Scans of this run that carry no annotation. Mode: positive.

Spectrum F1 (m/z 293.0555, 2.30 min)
MAJOR, above 15% of base peak: m/z 197.0627, 215.0891, 261.0190, 275.0315
MINOR, below 15%: m/z 243.0379

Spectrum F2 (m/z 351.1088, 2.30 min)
MAJOR, above 15% of base peak: m/z 210.1731, 211.1221, 293.2031, 304.3351, 305.3075, 308.2268, 319.0398, 331.4063, 332.3944, 333.4049, 351.1092
MINOR, below 15%: m/z 162.0791, 164.2098, 184.8910, 192.0828, 193.2281, 201.1088, 209.0783, 218.2426, 229.2340, 263.2230, 287.2446, 291.3334, 303.2739, 309.1315, 315.3004, 330.3127, 334.2346

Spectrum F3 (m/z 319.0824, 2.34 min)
MAJOR, above 15% of base peak: m/z 221.2250, 260.1381, 271.2767, 272.2472, 273.2160, 299.1772, 300.2085, 301.2466, 302.2199
MINOR, below 15%: m/z 99.0435, 157.1029, 163.1203, 164.1635, 169.1310, 177.2163, 191.0901, 199.1334, 205.1268, 208.9718, 211.2621, 243.2907, 245.3011, 259.1654, 276.2585, 282.9914, 286.8947, 291.3168, 303.0146

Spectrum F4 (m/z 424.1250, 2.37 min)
MAJOR, above 15% of base peak: m/z 132.0270, 406.2495, 415.2616, 415.8918
MINOR, below 15%: m/z 114.1164, 164.1591, 210.2328, 293.0138, 295.0670, 311.2009, 364.3550, 366.1070, 380.1834, 381.2671, 388.2108, 392.1748, 407.3299, 417.9736

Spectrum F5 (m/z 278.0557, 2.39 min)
MAJOR, above 15% of base peak: m/z 261.0246
MINOR, below 15%: m/z 173.1714, 200.1070, 218.1845, 220.2377, 234.1694, 246.0304, 250.1753, 260.0876

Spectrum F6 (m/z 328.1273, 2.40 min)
MAJOR, above 15% of base peak: m/z 133.0425, 134.0572, 178.1726, 310.1809, 311.2272
MINOR, below 15%: m/z 114.1190, 132.1774, 177.0862, 212.1431, 221.1530, 222.2161, 239.1708, 240.0934, 269.1167, 283.1514, 284.1490, 285.2495, 286.1838, 293.2332, 296.1680

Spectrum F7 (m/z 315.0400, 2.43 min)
MAJOR, above 15% of base peak: m/z 283.0154, 297.1306
MINOR, below 15%: m/z 187.1637, 219.1205, 255.1828, 279.0964, 287.1744, 296.1136, 298.1985

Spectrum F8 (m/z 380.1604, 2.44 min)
MAJOR, above 15% of base peak: m/z 88.1044, 293.0487, 362.3143
MINOR, below 15%: m/z 114.0946, 249.1731, 261.0092, 263.1683, 267.1228, 292.2783, 304.6782, 320.1967, 321.1369, 322.2325, 334.2365, 347.2078, 348.2766, 361.2736, 363.2395

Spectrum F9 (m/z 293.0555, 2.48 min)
MAJOR, above 15% of base peak: m/z 197.0779, 215.0581, 261.0522, 275.0107
MINOR, below 15%: m/z 128.9573, 242.9488

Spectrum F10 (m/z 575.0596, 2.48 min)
MAJOR, above 15% of base peak: m/z 283.0112, 315.0377, 493.1139
MINOR, below 15%: m/z 104.9916, 181.0844, 246.9240, 465.1230

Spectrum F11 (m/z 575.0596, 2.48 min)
MAJOR, above 15% of base peak: m/z 282.9922, 315.0329, 493.2079
MINOR, below 15%: m/z 411.1324, 515.2621, 543.1307, 557.3672

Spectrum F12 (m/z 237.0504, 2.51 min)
MAJOR, above 15% of base peak: m/z 119.0129, 205.0248, 219.0837
MINOR, below 15%: m/z 87.1107, 131.0087, 141.0620, 153.1230, 159.1465, 177.2215, 179.1062, 201.1697, 220.1271

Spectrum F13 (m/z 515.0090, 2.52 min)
MAJOR, above 15% of base peak: m/z 104.9924, 186.9959, 268.9993

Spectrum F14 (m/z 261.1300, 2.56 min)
MAJOR, above 15% of base peak: m/z 183.0138, 228.9912
MINOR, below 15%: m/z 144.1469, 225.1030, 243.0921

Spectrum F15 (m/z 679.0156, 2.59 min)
MAJOR, above 15% of base peak: m/z 186.9958, 268.9991
MINOR, below 15%: m/z 104.9923

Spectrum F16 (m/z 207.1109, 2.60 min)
MAJOR, above 15% of base peak: m/z 121.1502, 135.0458, 164.1411, 189.1887, 190.1945
MINOR, below 15%: m/z 87.0456, 89.1213, 100.9901, 113.0865, 124.1080, 143.0800, 145.1153, 147.1303, 149.1691, 151.1240, 158.1523, 161.0176, 175.1465, 179.1984, 188.1540

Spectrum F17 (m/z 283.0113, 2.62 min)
MAJOR, above 15% of base peak: m/z 89.0980, 133.0594, 177.1819, 195.1119, 208.1618, 223.0880, 239.1189, 251.1183, 265.1577
MINOR, below 15%: m/z 201.2025, 209.1541, 221.0785, 224.1506, 225.1331, 237.1966, 247.2290, 250.3166

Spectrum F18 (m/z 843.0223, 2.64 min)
MAJOR, above 15% of base peak: m/z 514.9997, 679.0174, 760.9575
MINOR, below 15%: m/z 596.9105, 678.0676

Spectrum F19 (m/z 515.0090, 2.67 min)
MAJOR, above 15% of base peak: m/z 104.9923, 186.9957, 268.9991

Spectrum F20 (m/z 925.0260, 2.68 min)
MAJOR, above 15% of base peak: m/z 761.0586, 842.9813
MINOR, below 15%: m/z 597.0366, 679.0102, 760.1312

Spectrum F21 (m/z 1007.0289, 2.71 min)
MAJOR, above 15% of base peak: m/z 843.0905, 925.0393
MINOR, below 15%: m/z 679.0457, 761.0455, 842.1505

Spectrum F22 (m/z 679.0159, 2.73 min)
MAJOR, above 15% of base peak: m/z 186.9958, 268.9991
MINOR, below 15%: m/z 104.9922

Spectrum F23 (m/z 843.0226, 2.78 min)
MAJOR, above 15% of base peak: m/z 678.9603, 760.9237
MINOR, below 15%: m/z 514.9555, 596.8986, 677.7009

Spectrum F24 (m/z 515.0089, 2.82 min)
MAJOR, above 15% of base peak: m/z 104.9924, 186.9958, 268.9992

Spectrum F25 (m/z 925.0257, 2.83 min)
MAJOR, above 15% of base peak: m/z 761.0024, 843.0184
MINOR, below 15%: m/z 597.0480, 679.1536, 759.1812, 761.6176, 795.7028, 841.3449, 865.3319, 882.3796, 883.9719, 884.8382, 890.7452, 894.7288, 895.7607, 903.3575

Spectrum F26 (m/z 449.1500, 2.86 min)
MAJOR, above 15% of base peak: m/z 337.0245, 393.0871
MINOR, below 15%: m/z 260.9929, 449.1477

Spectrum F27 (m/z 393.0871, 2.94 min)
MAJOR, above 15% of base peak: m/z 337.0133
MINOR, below 15%: m/z 311.1021, 333.2070, 335.1605, 357.3032, 375.1945

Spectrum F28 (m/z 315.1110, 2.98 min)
MAJOR, above 15% of base peak: m/z 187.1519, 255.1858, 269.1969, 283.1186, 297.1123
MINOR, below 15%: m/z 133.0797, 165.0460, 175.2196, 181.1504, 201.1100, 209.1573, 213.0976, 217.1241, 227.2109, 229.2212, 233.2036, 241.2612, 245.1553, 256.1695, 257.1858, 259.2692, 271.3145, 272.2317, 273.2655, 279.2799, 282.1752, 287.1106, 298.1482

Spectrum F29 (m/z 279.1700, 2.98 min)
MAJOR, above 15% of base peak: m/z 146.0638
MINOR, below 15%: m/z 134.1179, 174.1493

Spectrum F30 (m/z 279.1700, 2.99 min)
MAJOR, above 15% of base peak: m/z 146.0585
MINOR, below 15%: m/z 134.1005, 174.1585, 205.0864, 261.1281

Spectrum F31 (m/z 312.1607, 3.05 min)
MAJOR, above 15% of base peak: m/z 279.1812, 280.1092

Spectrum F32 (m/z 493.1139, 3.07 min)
MAJOR, above 15% of base peak: m/z 411.1469, 432.2805, 433.3020, 435.2903, 457.3640, 474.1271, 475.2856

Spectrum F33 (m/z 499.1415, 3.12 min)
MAJOR, above 15% of base peak: m/z 213.0085, 245.0945, 387.0170, 443.0798
MINOR, below 15%: m/z 189.0316, 198.9928, 331.0869, 387.1507, 499.1425

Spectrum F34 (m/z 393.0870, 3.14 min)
MAJOR, above 15% of base peak: m/z 336.9789
MINOR, below 15%: m/z 333.2724, 335.1075, 357.1576, 361.2507, 375.2077

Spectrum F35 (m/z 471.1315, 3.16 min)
MAJOR, above 15% of base peak: m/z 471.1350
MINOR, below 15%: m/z 195.1570, 209.0781, 224.7637, 239.0778, 269.1713, 281.1494, 283.0993, 311.0765, 325.1810, 339.1470, 341.1949, 351.1461, 359.1496, 365.2777, 367.2647, 381.1934, 383.1053, 389.0707, 397.2820, 411.2646, 413.3000, 427.0440, 435.2568, 439.1871, 452.2545, 453.2346, 454.2048

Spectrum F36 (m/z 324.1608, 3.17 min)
MAJOR, above 15% of base peak: m/z 260.1084, 263.1333, 291.1286, 324.1609
MINOR, below 15%: m/z 162.0854, 178.1168, 208.1277, 216.0964, 217.1027, 230.0999, 231.1073, 232.1138, 233.1224, 259.1020, 264.1399, 290.1226, 292.1345, 294.1502

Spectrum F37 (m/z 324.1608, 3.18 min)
MAJOR, above 15% of base peak: m/z 291.1095
MINOR, below 15%: m/z 260.2121, 263.2328, 264.1585, 292.1177, 294.1205, 296.2463, 306.2680, 307.2247

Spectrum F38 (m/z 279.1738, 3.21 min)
MAJOR, above 15% of base peak: m/z 146.0499, 174.1550, 205.0585, 261.1523
MINOR, below 15%: m/z 149.0297, 219.2783, 221.1371, 233.2403, 243.1611, 247.0818

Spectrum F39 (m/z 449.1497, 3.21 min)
MAJOR, above 15% of base peak: m/z 337.0246, 393.0877
MINOR, below 15%: m/z 147.1171, 165.0315, 229.1002, 260.9926

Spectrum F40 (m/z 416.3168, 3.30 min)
MAJOR, above 15% of base peak: m/z 356.2356, 381.1778, 398.1556, 399.2022
MINOR, below 15%: m/z 169.0665, 195.1425, 197.1670, 224.0738, 255.3110, 269.2212, 284.1468, 329.1481, 331.2724, 335.0858, 339.2263, 341.3004, 342.2455, 343.2051, 353.1068, 357.1406, 358.1761, 359.1682, 361.1590, 365.2599, 371.4456, 380.3114, 384.3456, 385.2640

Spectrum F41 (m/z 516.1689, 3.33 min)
MAJOR, above 15% of base peak: m/z 401.2128, 499.0166
MINOR, below 15%: m/z 445.1236, 456.1084, 457.0692, 458.2794, 460.1011, 463.1481, 471.1102, 480.3761, 481.1695, 497.4588, 510.6655

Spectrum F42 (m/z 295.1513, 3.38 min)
MAJOR, above 15% of base peak: m/z 162.0400, 277.1917
MINOR, below 15%: m/z 123.0734, 134.1436, 235.1149, 237.1628, 249.1504, 259.1459, 267.1637

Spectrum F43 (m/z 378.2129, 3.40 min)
MAJOR, above 15% of base peak: m/z 113.0792, 343.2222, 346.2974, 360.2560, 361.1282
MINOR, below 15%: m/z 85.0962, 97.1322, 101.1324, 115.0878, 116.9535, 121.1136, 123.1292, 157.1196, 248.1706, 275.3249, 290.2599, 301.3238, 310.1619, 315.2454, 316.3422, 318.2856, 319.1151, 320.1922, 321.1445, 322.0700, 336.1538, 342.3182, 350.3291

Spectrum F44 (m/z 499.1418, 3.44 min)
MAJOR, above 15% of base peak: m/z 189.0316, 198.9927, 245.0944, 387.0168, 443.0796
MINOR, below 15%: m/z 499.1422

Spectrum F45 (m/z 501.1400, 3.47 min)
MAJOR, above 15% of base peak: m/z 189.0316, 200.9896, 245.0945, 389.0143, 445.0775
MINOR, below 15%: m/z 246.0975, 444.0825, 501.1377

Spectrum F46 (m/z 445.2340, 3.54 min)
MAJOR, above 15% of base peak: m/z 427.2640, 428.3201, 429.1027, 445.2291
MINOR, below 15%: m/z 237.2658, 245.2073, 253.2500, 255.0244, 271.2485, 313.2589, 329.2373, 341.1893, 371.2666, 385.1791, 387.2060, 389.1360, 399.4145, 401.3256, 409.3654, 410.2668, 413.2338

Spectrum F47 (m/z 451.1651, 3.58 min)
MAJOR, above 15% of base peak: m/z 387.1661, 395.0788, 433.1506
MINOR, below 15%: m/z 331.2107, 377.1614, 391.1917

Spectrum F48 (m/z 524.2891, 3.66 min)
MAJOR, above 15% of base peak: m/z 444.3063, 507.0858, 515.9063
MINOR, below 15%: m/z 452.8815, 464.2859, 465.1802, 466.2980, 480.4013, 506.4181

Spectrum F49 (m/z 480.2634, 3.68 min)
MAJOR, above 15% of base peak: m/z 179.0471, 180.0414, 181.0261, 313.1204, 369.1828, 407.1024, 424.1280, 463.1653, 480.2631
MINOR, below 15%: m/z 149.1507, 164.0453, 176.0524, 241.0754, 283.1097, 375.0418, 376.1146, 387.7179, 419.8016

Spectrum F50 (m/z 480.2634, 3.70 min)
MAJOR, above 15% of base peak: m/z 400.2684, 463.1815, 471.9442
MINOR, below 15%: m/z 369.1775, 420.2183, 421.2697, 424.1570, 425.0946, 445.2186, 461.3938, 462.4177, 464.2622

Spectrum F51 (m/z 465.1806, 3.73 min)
MAJOR, above 15% of base peak: m/z 387.1786, 409.1136, 433.1475
MINOR, below 15%: m/z 331.1613, 377.1928, 387.8456, 408.1886, 433.8159

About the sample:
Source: Homo sapiens
Instrument: LTQ Velos ETD
Study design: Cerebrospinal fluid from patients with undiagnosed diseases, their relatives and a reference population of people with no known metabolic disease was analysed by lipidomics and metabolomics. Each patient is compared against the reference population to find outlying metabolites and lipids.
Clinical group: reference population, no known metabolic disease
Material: cerebrospinal fluid
Method: LC-MS/MS lipidomics, positive mode
Study: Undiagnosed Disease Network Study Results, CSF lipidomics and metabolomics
